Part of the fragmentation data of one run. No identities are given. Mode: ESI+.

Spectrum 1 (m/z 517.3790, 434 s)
++++ (above 60% of base peak) at m/z 517.372.
++ (5-25%) at m/z 491.250	446.250.
+ (below 5%) at m/z 383.236	377.922	236.998	233.006	153.006	121.104	80.949.

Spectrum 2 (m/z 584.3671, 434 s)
++++ (above 60% of base peak) at m/z 302.066.
++ (5-25%) at m/z 566.346	560.328	558.027	304.090	303.065	284.057	189.092.

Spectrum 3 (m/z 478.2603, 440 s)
++++ (above 60% of base peak) at m/z 434.265.
+++ (25-60%) at m/z 435.269.
++ (5-25%) at m/z 416.247	373.228	355.219	337.215	165.092.
+ (below 5%) at m/z 321.244	145.109.

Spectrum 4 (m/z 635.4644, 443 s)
++++ (above 60% of base peak) at m/z 373.225	355.216.
+++ (25-60%) at m/z 635.457	337.207.
++ (5-25%) at m/z 571.116	374.226	356.219.
+ (below 5%) at m/z 490.241	338.208.

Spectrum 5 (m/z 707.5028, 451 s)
++++ (above 60% of base peak) at m/z 223.614.

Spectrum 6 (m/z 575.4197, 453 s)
++++ (above 60% of base peak) at m/z 575.414.
++ (5-25%) at m/z 573.400.
+ (below 5%) at m/z 572.037.

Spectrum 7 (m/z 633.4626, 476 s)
++++ (above 60% of base peak) at m/z 633.456.
+ (below 5%) at m/z 354.286.

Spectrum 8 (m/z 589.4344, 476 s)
++++ (above 60% of base peak) at m/z 589.433.

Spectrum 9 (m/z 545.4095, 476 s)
++++ (above 60% of base peak) at m/z 545.404.
++ (5-25%) at m/z 528.109.

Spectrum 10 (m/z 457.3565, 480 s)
++++ (above 60% of base peak) at m/z 328.911	319.034	314.162	261.131	220.935.

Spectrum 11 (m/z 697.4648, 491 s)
++++ (above 60% of base peak) at m/z 405.352.
+++ (25-60%) at m/z 423.363	406.358	203.181	120.044	109.101.
++ (5-25%) at m/z 542.394	424.363	297.262	213.158	201.156	189.164	187.150	161.132	138.056	123.118	121.103	95.085.

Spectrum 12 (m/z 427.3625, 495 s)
++++ (above 60% of base peak) at m/z 165.091.
+++ (25-60%) at m/z 191.107.
++ (5-25%) at m/z 231.138	203.101	192.110	177.090	175.112	166.091	163.111	161.092	159.118	155.804	151.074	149.096	137.130	135.121	119.085	69.071.

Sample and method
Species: Homo sapiens
Mass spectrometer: maXis
Preparation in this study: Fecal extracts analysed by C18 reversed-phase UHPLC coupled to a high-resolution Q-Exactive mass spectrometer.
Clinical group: ulcerative colitis
Material: feces
Study: IBD Severity Part 2 Human Samples
